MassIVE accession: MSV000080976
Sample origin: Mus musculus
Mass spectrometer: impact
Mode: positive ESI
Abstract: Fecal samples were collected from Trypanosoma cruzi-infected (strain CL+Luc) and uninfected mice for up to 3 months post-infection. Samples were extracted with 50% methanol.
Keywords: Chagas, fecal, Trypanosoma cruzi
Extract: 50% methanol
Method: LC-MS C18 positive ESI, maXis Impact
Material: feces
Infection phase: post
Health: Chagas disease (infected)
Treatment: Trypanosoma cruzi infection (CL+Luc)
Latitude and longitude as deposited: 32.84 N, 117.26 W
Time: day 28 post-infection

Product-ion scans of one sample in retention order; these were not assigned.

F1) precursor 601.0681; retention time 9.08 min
87.0500 4
117.0965 12
133.0908 4
157.1286 4
175.1381 6
177.1172 4
233.1781 5
305.1604 5
313.2012 4
331.2100 4
363.2005 4
371.2426 3
389.2538 8
390.2562 3
396.2455 6
421.2427 4
425.2650 4
447.2945 12
448.2997 3
454.2841 5
479.2875 3
505.3376 9
506.3411 3
512.3295 4
537.3214 4
563.3792 8
595.3699 7
601.0661 100

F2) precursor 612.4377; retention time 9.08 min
89.0660 17
115.0808 28
117.0955 58
133.0911 25
175.1375 45
313.2024 27
331.2138 17
349.1852 33
355.0743 20
360.2153 15
371.2416 15
389.2526 55
407.2258 26
418.2549 23
447.2903 60
448.2970 20
465.2667 24
476.3001 17
505.3347 58
506.3352 17
523.3110 26
534.3393 16
563.3719 43
564.3798 15
581.3500 29
610.0616 100
610.3987 78
610.7341 43

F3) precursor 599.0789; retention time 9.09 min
87.0500 31
89.0656 30
99.0865 28
117.0965 82
133.0909 36
157.1272 23
175.1372 63
233.1812 24
305.1609 33
313.2025 50
331.2128 43
363.2033 38
371.2424 24
389.2527 78
390.2574 21
396.2444 23
421.2437 31
447.2946 100
454.2875 30
483.3116 22
505.3348 77
512.3296 22
537.3231 37
563.3771 50
595.3724 40
595.7243 26
596.0638 20
596.3813 23

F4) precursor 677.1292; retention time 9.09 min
89.0657 49
99.0863 52
115.0799 47
117.0959 100
133.0907 75
157.1257 35
166.0947 39
175.1374 65
177.1175 59
233.1782 48
393.2124 28
405.2480 29
419.2610 33
435.2606 34
447.2831 29
449.2763 35
463.2911 31
477.3054 43
493.2997 33
505.3326 28
593.3872 29
609.3803 30
637.4161 35
639.3904 38
651.4328 34
653.4117 33
674.1129 47
674.4409 45

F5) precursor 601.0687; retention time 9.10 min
81.0371 3
89.0657 3
117.0963 10
133.0906 3
157.1262 4
175.1378 6
305.1601 5
313.2003 5
331.2138 4
363.2024 4
371.2437 4
389.2539 11
390.2579 3
396.2459 4
421.2422 5
425.2661 4
429.2815 3
447.2950 14
448.3011 3
483.3060 5
505.3376 9
506.3433 4
512.3315 4
537.3239 3
563.3788 6
595.3660 5
596.3725 3
601.0668 100

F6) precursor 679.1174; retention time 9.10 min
87.0490 3
89.0654 6
99.0866 6
115.0827 4
117.0961 12
133.0912 9
144.0824 5
157.1278 4
175.1374 8
177.1170 7
233.1776 4
349.1823 3
377.2222 3
393.2115 3
419.2631 4
447.2914 4
449.2748 3
463.2910 5
477.3050 4
491.3194 3
505.3338 5
563.3654 4
637.4083 3
651.4264 3
667.4248 3
676.0888 3
677.4052 5
679.1162 100

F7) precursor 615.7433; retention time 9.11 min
87.0507 8
89.0655 4
115.0797 4
117.0967 14
133.0902 4
157.1083 4
157.1244 4
175.1374 7
186.1308 3
233.1799 5
255.1601 4
313.1998 6
331.2105 6
349.1867 6
360.2158 4
389.2471 11
407.2258 7
418.2596 5
447.2933 16
465.2691 3
476.2989 4
505.3372 13
534.3378 4
563.3723 12
581.3557 6
615.7427 100

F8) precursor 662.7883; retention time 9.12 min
87.0512 53
89.0659 51
99.0865 51
115.0806 65
117.0959 100
133.0906 96
144.0825 38
157.1282 43
175.1372 72
177.1165 53
233.1781 43
349.1838 30
377.2166 33
389.2509 33
391.2316 42
447.2930 42
463.2892 32
477.3002 37
493.2988 29
505.3296 34
507.3147 32
535.3502 35
563.3737 33
579.3704 32
609.3862 32
653.4100 32
659.4360 43
659.7663 72

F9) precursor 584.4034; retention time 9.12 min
87.0490 29
89.0642 30
99.0861 22
117.0969 69
133.0908 31
175.1368 42
186.1302 23
233.1752 21
299.1397 63
301.1595 60
313.2033 35
319.1750 37
331.2133 40
371.2411 25
374.2289 22
377.2191 28
389.2551 80
429.2855 28
432.2757 28
435.2581 29
447.2964 100
461.2966 23
493.2957 23
505.3357 75
519.3315 26
563.3770 42
581.3807 29
582.3688 27

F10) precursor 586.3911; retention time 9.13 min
117.0968 11
133.0909 4
151.0898 3
157.1082 4
175.1375 6
299.1434 8
301.1578 29
302.1595 3
313.2029 6
319.1753 3
331.2085 5
371.2425 5
377.2178 4
389.2540 12
390.2517 3
403.2497 4
435.2603 4
447.2955 13
461.2919 4
490.3161 4
493.3000 4
505.3372 8
551.3446 5
563.3732 6
564.3770 3
584.3848 4
584.6253 4
586.3903 100

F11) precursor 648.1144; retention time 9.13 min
87.0501 25
89.0660 50
115.0809 27
117.0961 100
133.0907 81
151.0890 25
157.1267 33
175.1386 55
177.1180 34
233.1794 36
313.2039 26
377.2150 36
389.2488 30
391.2341 30
435.2584 26
447.2975 31
477.3040 33
493.2992 27
521.3275 30
535.3426 28
579.3709 27
593.3898 26
595.3668 27
609.3860 26
637.4167 31
644.7556 45
645.0928 62
645.4221 38

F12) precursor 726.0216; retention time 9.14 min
87.0500 14
99.0862 29
108.0916 18
115.0804 29
117.0960 100
157.1091 31
157.1266 38
175.1370 77
186.1289 31
215.1481 16
233.1782 45
291.2191 16
313.2007 31
331.2130 33
371.2411 19
389.2519 68
447.2940 83
448.2953 27
505.3358 81
506.3402 20
563.3766 70
564.3796 25
621.4189 50
622.4226 25
679.4610 43
722.8045 32
723.1417 44
723.4705 19

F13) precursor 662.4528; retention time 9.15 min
87.0508 37
89.0656 47
99.0858 41
115.0791 30
117.0960 100
133.0916 78
157.1267 54
166.0944 23
175.1369 68
177.1181 32
233.1787 43
331.2110 29
375.2356 23
389.2525 64
433.2730 50
437.2341 30
447.2927 83
491.3171 48
505.3349 75
549.3624 42
553.3253 26
563.3767 52
611.3653 23
621.4191 53
659.0988 27
659.4323 61
659.7013 33
659.7629 33

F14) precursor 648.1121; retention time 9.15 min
87.0494 26
89.0661 43
99.0859 43
115.0807 41
117.0959 100
133.0909 58
157.1268 42
175.1389 78
177.1166 32
233.1776 27
377.2197 34
389.2523 47
391.2324 26
419.2636 40
447.2919 49
449.2738 25
477.3050 33
505.3347 41
563.3661 29
593.3907 28
609.3804 32
623.4045 25
637.4150 24
644.7572 38
645.0869 32
645.4244 26

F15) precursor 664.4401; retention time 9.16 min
87.0487 4
89.0652 5
99.0867 3
115.0799 4
117.0959 8
133.0914 5
144.0829 3
157.1269 4
175.1366 6
177.1166 6
233.1785 4
313.2012 4
375.2256 3
389.2540 8
433.2680 5
437.2390 4
447.2907 9
448.3008 3
491.3046 4
505.3351 10
520.3261 3
549.3543 5
553.3154 4
563.3732 7
607.3997 4
611.3643 6
621.4202 6
664.4392 100

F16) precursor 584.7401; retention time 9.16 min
99.0843 22
115.0811 25
117.0945 48
133.0925 23
175.1370 32
186.1293 29
233.1787 34
299.1432 38
301.1583 61
313.2012 46
331.2109 32
374.2314 20
377.2191 22
380.2516 23
389.2533 71
390.2571 24
435.2574 23
447.2948 100
448.2963 24
461.2909 46
493.3007 33
505.3344 53
551.3384 40
563.3795 39
581.3735 34
581.7117 28
582.3655 73
582.8729 26

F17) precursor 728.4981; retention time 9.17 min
81.0372 1
99.0859 2
115.0797 2
117.0961 7
133.0914 1
157.1080 3
157.1257 2
175.1370 5
186.1282 3
215.1505 1
233.1779 3
313.2011 2
331.2111 2
371.2427 2
389.2527 7
390.2574 1
447.2943 8
448.2979 2
503.3208 1
505.3345 7
506.3371 2
563.3771 7
564.3826 2
621.4175 5
622.4227 2
679.4612 4
680.4614 1
728.4988 100

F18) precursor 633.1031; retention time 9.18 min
87.0486 36
89.0647 55
99.0868 34
115.0802 39
117.0962 100
133.0911 85
157.1273 62
175.1366 52
177.1163 30
233.1757 35
319.1773 30
331.2073 29
347.2051 30
361.2224 32
389.2501 53
391.2320 27
419.2612 31
447.2925 59
449.2750 35
463.2875 33
505.3317 53
563.3770 41
565.3568 29
593.3885 31
621.4135 40
630.0804 82
630.4174 62
630.7541 48

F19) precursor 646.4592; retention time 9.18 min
87.0496 27
89.0667 27
99.0859 32
115.0811 26
117.0957 100
133.0900 51
144.0809 27
157.1273 29
175.1376 74
177.1172 28
313.1985 27
331.2114 33
371.2413 29
389.2524 55
393.2110 38
411.2513 26
440.2721 30
447.2927 80
491.3193 29
498.3177 26
505.3361 58
563.3779 60
621.4194 51
625.3773 38
643.4106 30
644.0789 38
644.4187 45
644.7585 43

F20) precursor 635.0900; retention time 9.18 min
87.0500 5
89.0644 4
99.0852 5
115.0800 5
117.0956 10
133.0918 8
157.1276 5
175.1379 8
177.1165 5
233.1792 4
361.2202 4
389.2488 6
405.2505 5
447.2918 8
449.2802 4
463.2866 4
477.3050 4
505.3311 6
507.3127 3
563.3796 5
593.3849 5
621.4221 5
623.3964 3
631.8997 4
632.0593 4
632.1572 6
632.4026 7
635.0878 100

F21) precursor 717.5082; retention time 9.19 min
87.0503 19
99.0853 29
115.0801 42
117.0960 100
133.0894 23
157.1274 41
175.1381 65
177.1183 14
186.1284 15
233.1781 45
291.2209 17
313.1983 18
331.2125 20
371.2427 14
389.2533 63
447.2937 62
448.2936 17
505.3337 54
563.3768 45
621.4194 36
622.4225 21
664.1016 14
664.4361 18
679.4618 27
693.4442 14
713.8043 57
714.1392 33
714.4838 17

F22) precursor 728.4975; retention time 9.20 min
99.0861 2
115.0808 2
117.0960 6
133.0911 2
157.1084 3
157.1265 2
175.1376 4
177.1180 2
186.1283 3
233.1786 3
313.2000 2
331.2124 2
371.2417 1
389.2524 7
390.2558 2
429.2855 1
447.2952 8
448.2970 2
503.3202 1
505.3368 8
506.3387 2
563.3773 6
564.3809 2
621.4199 5
622.4189 2
679.4603 4
680.4617 1
728.4985 100

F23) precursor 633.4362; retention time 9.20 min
87.0487 40
99.0857 47
115.0812 37
117.0964 100
133.0908 40
144.0818 26
157.1257 29
175.1370 71
177.1162 36
233.1776 43
313.2015 31
331.2080 26
349.1852 41
371.2455 25
389.2519 62
405.2474 26
407.2289 27
418.2581 35
447.2929 91
476.3025 23
505.3324 68
523.3108 24
535.3478 24
563.3704 55
581.3561 31
621.4207 55
630.4177 30
631.9061 49

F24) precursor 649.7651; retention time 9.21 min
89.0656 3
117.0958 9
133.0904 6
157.1276 3
175.1366 7
233.1774 4
313.2027 5
331.2087 3
371.2420 5
389.2520 10
393.2128 6
411.2483 4
440.2692 5
447.2949 13
448.2975 4
451.2528 4
469.2923 6
498.3091 4
505.3365 11
509.2906 3
527.3309 4
563.3773 9
564.3840 3
567.3354 5
585.3749 3
621.4213 8
625.3781 7
649.7635 100

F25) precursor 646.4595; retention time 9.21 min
99.0863 17
115.0803 19
117.0960 82
133.0905 34
157.1270 25
175.1382 55
177.1171 22
233.1766 20
313.2014 32
331.2112 21
389.2514 54
393.2133 36
440.2693 20
447.2961 64
451.2552 23
469.2888 26
469.7881 17
498.3100 24
505.3362 64
509.2921 21
563.3756 44
620.4143 18
621.4172 45
625.3789 31
643.4097 17
644.0847 93
644.4202 100
644.7559 66

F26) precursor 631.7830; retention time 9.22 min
87.0497 29
99.0858 31
115.0808 30
117.0964 100
133.0909 54
157.1263 51
175.1366 58
177.1166 43
233.1782 44
313.2014 47
331.2094 40
349.1867 50
371.2413 27
389.2502 86
407.2329 33
418.2599 29
447.2907 92
465.2677 24
505.3331 88
523.3074 24
534.3385 26
563.3727 59
564.3747 27
581.3541 37
621.4186 58
629.4086 62
629.7454 43
630.0791 51

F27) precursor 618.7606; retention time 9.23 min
81.0365 24
87.0504 26
89.0659 39
99.0853 44
115.0805 35
117.0958 100
133.0911 42
157.1264 43
175.1378 75
177.1193 46
305.1615 27
313.2022 28
331.2129 24
363.1999 26
389.2541 71
421.2413 28
433.2767 26
445.2850 24
447.2941 72
491.3238 30
505.3387 48
537.3272 31
549.3642 23
563.3766 49
579.3725 24
595.3699 33
615.4065 25
615.7412 29

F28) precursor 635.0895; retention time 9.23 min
99.0856 4
115.0814 4
117.0963 9
133.0900 4
157.1273 3
175.1382 7
177.1158 3
233.1791 3
313.2007 4
331.2086 4
349.1861 5
371.2410 3
389.2503 11
407.2265 3
418.2588 4
447.2907 14
448.2951 4
465.2719 3
476.2976 4
505.3315 10
523.3059 3
563.3729 8
564.3802 3
581.3527 3
621.4193 6
622.4206 2
632.4088 3
635.0887 100

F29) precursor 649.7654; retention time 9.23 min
99.0863 4
115.0805 4
117.0966 11
133.0911 6
175.1379 7
233.1773 4
313.2030 6
331.2124 5
371.2400 4
389.2514 11
393.2108 7
411.2472 5
440.2697 6
447.2933 16
448.3006 3
451.2526 4
469.2904 5
498.3123 5
505.3355 11
506.3383 4
527.3318 5
556.3545 4
563.3789 8
567.3370 6
621.4172 7
625.3795 6
647.4332 3
649.7651 100

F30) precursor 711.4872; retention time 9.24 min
87.0502 41
89.0658 47
99.0856 34
115.0814 41
117.0958 100
133.0907 78
157.1264 33
175.1382 55
177.1170 38
233.1770 40
393.2127 21
435.2564 17
447.2836 22
463.2903 23
477.3028 19
535.3445 20
563.3704 23
651.4280 21
653.4111 19
667.4227 17
681.4417 20
683.4218 18
695.4504 24
697.4431 17
707.7995 19
708.1290 30
708.4579 31
709.4708 21

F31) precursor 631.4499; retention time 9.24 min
89.0656 17
99.0864 15
115.0804 22
117.0954 57
133.0901 32
157.1247 16
175.1369 46
177.1179 17
233.1797 22
313.2021 23
331.2081 19
349.1845 36
371.2433 15
389.2500 63
407.2311 24
418.2579 18
447.2915 73
448.2962 16
465.2668 17
476.2975 22
505.3312 57
506.3357 23
523.3169 19
563.3756 41
581.3482 21
621.4164 43
629.4085 100
629.7446 89

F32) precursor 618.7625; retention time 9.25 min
87.0491 29
89.0652 27
99.0861 36
115.0792 34
117.0961 81
133.0911 50
157.1084 22
157.1266 26
175.1366 66
177.1167 29
186.1282 24
233.1787 22
305.1612 24
313.2017 35
331.2122 35
363.2030 30
371.2437 26
375.2395 22
389.2529 86
421.2427 25
425.2638 27
447.2951 100
479.2849 25
505.3352 69
537.3257 32
563.3767 55
595.3696 41
615.4033 23

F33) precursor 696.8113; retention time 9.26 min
87.0500 32
89.0655 40
99.0863 51
115.0809 33
117.0967 100
133.0907 83
157.1283 51
175.1377 83
177.1161 52
233.1782 31
333.1905 26
391.2328 25
421.2458 26
447.2847 26
449.2749 26
477.3077 36
505.3341 33
521.3318 25
565.3587 30
579.3731 34
621.4149 25
637.4123 31
639.3918 31
651.4281 30
667.4233 32
681.4394 28
693.4548 37
693.7893 58

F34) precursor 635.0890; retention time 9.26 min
87.0499 4
117.0964 10
133.0909 5
144.0825 3
157.1276 4
175.1372 8
233.1795 3
313.2027 5
331.2095 5
349.1845 5
371.2437 3
389.2528 15
390.2545 3
407.2283 4
418.2580 5
418.7608 3
447.2923 14
448.3001 3
476.2982 5
505.3325 11
506.3347 4
523.3132 3
563.3746 11
581.3534 6
621.4167 9
622.4171 3
632.4212 3
635.0899 100

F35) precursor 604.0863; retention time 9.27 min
87.0501 32
89.0655 31
99.0854 40
117.0955 100
133.0916 48
157.1108 27
157.1251 29
175.1371 55
186.1280 29
233.1790 34
313.2007 34
319.1740 29
331.2129 38
371.2433 39
377.2173 31
389.2552 100
390.2539 23
429.2818 25
433.2812 31
435.2563 32
447.2940 95
461.2909 28
491.3194 26
505.3363 69
549.3627 28
551.3427 32
563.3777 56
601.0647 32

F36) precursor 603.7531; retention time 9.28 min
89.0651 26
115.0798 23
117.0965 93
133.0909 37
157.1265 21
175.1376 54
186.1291 25
313.2024 32
319.1779 26
331.2124 31
371.2461 30
377.2163 36
389.2549 100
403.2525 21
432.2747 33
432.7735 22
433.2767 24
435.2576 36
447.2946 81
448.2996 32
461.2916 32
490.3143 30
491.3201 22
493.2988 29
505.3355 67
551.3414 37
563.3788 54
600.7312 23

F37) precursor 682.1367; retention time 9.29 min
87.0509 32
89.0651 42
99.0860 37
115.0811 45
117.0963 100
133.0905 65
157.1268 40
175.1372 63
177.1167 43
233.1778 38
349.1867 25
389.2465 28
405.2468 30
419.2659 29
447.2879 32
449.2725 29
463.2895 25
477.3063 25
505.3335 24
565.3560 27
579.3732 26
593.3876 26
623.4006 23
651.4272 26
667.4213 24
678.7756 36
679.1138 66
679.4496 56

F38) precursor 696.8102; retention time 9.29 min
87.0494 36
89.0648 34
99.0864 45
115.0800 40
117.0962 100
133.0916 65
144.0816 27
157.1271 43
166.0944 24
175.1373 77
177.1174 40
233.1792 39
331.2080 23
375.2319 26
389.2509 39
391.2341 23
433.2802 29
447.2945 55
491.3175 25
505.3369 45
549.3636 25
563.3753 55
607.3986 29
621.4177 39
665.4393 23
679.4641 29
693.4545 33
693.7912 35

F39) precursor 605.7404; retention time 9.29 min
117.0971 8
133.0910 4
151.0888 3
157.1250 3
175.1381 5
233.1801 3
313.2011 5
319.1750 3
331.2110 4
371.2420 3
374.2332 3
377.2177 4
389.2546 11
403.2484 4
429.2890 3
432.2727 4
435.2590 5
447.2961 11
448.3016 3
461.2960 3
461.7978 3
490.3136 3
505.3371 10
506.3389 3
551.3427 3
563.3762 7
603.4114 3
605.7384 100

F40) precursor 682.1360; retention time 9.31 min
87.0500 37
89.0659 43
99.0862 35
115.0806 42
117.0966 100
133.0905 85
144.0812 28
157.1271 32
175.1375 63
177.1178 45
233.1780 37
389.2506 33
421.2413 23
447.2951 56
477.3065 22
491.3199 31
505.3377 38
521.3315 22
535.3467 22
563.3768 33
579.3746 24
607.4012 21
621.4174 33
669.4053 23
678.7750 24
679.1133 40
679.4529 57

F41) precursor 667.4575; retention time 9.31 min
87.0494 38
89.0653 47
99.0860 44
115.0801 52
117.0960 100
133.0912 93
151.0913 37
157.1272 46
175.1366 87
177.1167 52
233.1764 36
377.2159 34
405.2444 35
419.2623 50
447.2925 34
463.2921 38
477.3053 41
521.3309 37
535.3451 33
579.3719 33
593.3873 35
623.4032 37
637.4146 45
651.4292 38
653.4107 33
664.1071 60
664.4411 88
664.7699 45

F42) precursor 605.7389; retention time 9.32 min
117.0961 7
133.0912 4
151.0910 4
175.1365 3
233.1793 4
313.2004 3
331.2115 4
371.2437 3
374.2309 3
377.2162 5
389.2551 11
403.2490 4
432.2714 6
432.7741 3
435.2544 4
447.2948 10
448.2954 3
461.2969 3
490.3161 4
493.3007 3
505.3368 10
506.3415 3
519.3299 3
548.3567 3
551.3430 4
563.3770 7
603.4067 4
605.7380 100

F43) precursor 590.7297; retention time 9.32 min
99.0855 2
117.0955 9
133.0898 3
157.1259 3
175.1383 5
233.1790 2
313.2007 3
331.2128 3
333.1906 3
389.2535 11
390.2584 2
391.2322 4
410.2614 3
429.2845 2
439.2796 3
447.2967 10
449.2732 4
468.3022 3
497.3246 2
505.3344 7
507.3196 2
563.3772 6
565.3626 4
587.8816 3
588.1330 3
588.3856 7
588.8867 4
590.7269 100

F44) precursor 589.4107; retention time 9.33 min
89.0657 27
99.0856 21
117.0961 62
157.1271 33
175.1365 39
233.1792 30
313.2025 31
331.2129 36
333.1919 29
381.2393 25
389.2537 97
390.2540 22
391.2340 27
409.2659 22
410.2590 22
429.2821 21
447.2939 100
448.2979 26
449.2798 24
468.3018 21
497.3258 22
505.3387 95
506.3397 24
507.3209 35
563.3776 58
565.3547 41
566.3593 21
587.8799 28

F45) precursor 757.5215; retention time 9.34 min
99.0858 2
115.0809 2
117.0961 8
157.1085 3
157.1266 3
175.1374 6
186.1290 4
215.1494 2
233.1784 4
313.2001 2
331.2122 2
371.2436 2
389.2538 7
390.2545 2
447.2947 9
448.2973 3
505.3344 8
506.3377 2
561.3621 1
563.3768 7
564.3806 2
621.4202 7
622.4222 2
679.4594 5
680.4653 2
737.5028 5
738.5082 2
757.5204 100

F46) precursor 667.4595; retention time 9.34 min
87.0501 44
89.0655 43
99.0857 39
115.0806 44
117.0963 100
133.0909 69
157.1279 43
175.1365 89
177.1169 66
233.1788 50
313.2024 31
349.1871 30
389.2538 54
393.2122 40
433.2799 28
447.2928 65
477.3075 35
491.3187 26
505.3323 43
535.3488 28
563.3760 46
567.3364 41
607.4069 31
621.4194 57
625.3774 42
664.1000 47
664.4390 40
665.4396 29

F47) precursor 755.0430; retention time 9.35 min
99.0862 28
108.0909 16
115.0808 29
117.0961 100
133.0911 14
157.1086 34
157.1266 50
175.1374 87
186.1288 42
215.1487 20
233.1784 46
313.2013 27
331.2136 26
371.2439 15
389.2534 82
390.2583 17
447.2948 88
448.2990 23
503.3222 15
505.3372 82
506.3383 24
563.3771 69
564.3808 16
621.4185 69
622.4193 27
679.4611 64
680.4636 23
737.5034 44

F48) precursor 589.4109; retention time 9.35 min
87.0504 18
115.0801 18
117.0963 55
133.0904 17
157.1240 18
175.1383 43
177.1151 19
186.1276 18
233.1768 30
313.2011 46
331.2119 54
333.1894 26
371.2426 21
381.2381 23
389.2523 89
391.2334 41
439.2777 23
447.2940 100
448.3002 25
449.2763 26
468.3033 18
505.3368 75
507.3147 27
563.3754 46
565.3600 46
586.0540 21
586.3853 22
587.8808 24

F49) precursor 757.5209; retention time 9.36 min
87.0501 1
99.0860 2
115.0804 2
117.0964 8
157.1093 4
157.1255 3
175.1370 5
186.1286 4
215.1490 2
233.1782 3
313.2010 3
331.2127 3
371.2432 2
389.2532 7
390.2564 1
447.2947 10
448.2982 2
505.3367 8
506.3387 2
563.3766 7
564.3806 2
621.4198 7
622.4215 2
679.4622 5
680.4642 2
737.5045 4
738.5089 2
757.5212 100

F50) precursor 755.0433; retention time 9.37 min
99.0854 29
115.0806 27
117.0961 100
157.1078 28
157.1276 44
175.1374 79
186.1283 40
215.1500 21
233.1784 50
244.1702 16
291.2203 16
313.2021 24
331.2129 23
371.2435 24
389.2527 70
390.2567 19
447.2957 95
448.2987 21
505.3362 81
506.3398 26
563.3791 75
564.3784 23
621.4210 64
622.4224 23
679.4628 61
680.4659 23
737.5036 42
738.5091 17

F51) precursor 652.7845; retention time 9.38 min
87.0493 25
89.0660 32
99.0858 49
115.0804 34
117.0959 100
133.0906 53
157.1267 31
175.1372 85
177.1173 28
233.1782 41
313.2011 26
331.2094 26
349.1866 34
389.2513 56
407.2267 29
419.2619 29
447.2939 76
448.2964 28
465.2700 27
491.3159 29
505.3365 66
549.3604 27
563.3737 63
581.3531 33
621.4158 40
639.3926 35
649.4286 46
649.7617 62
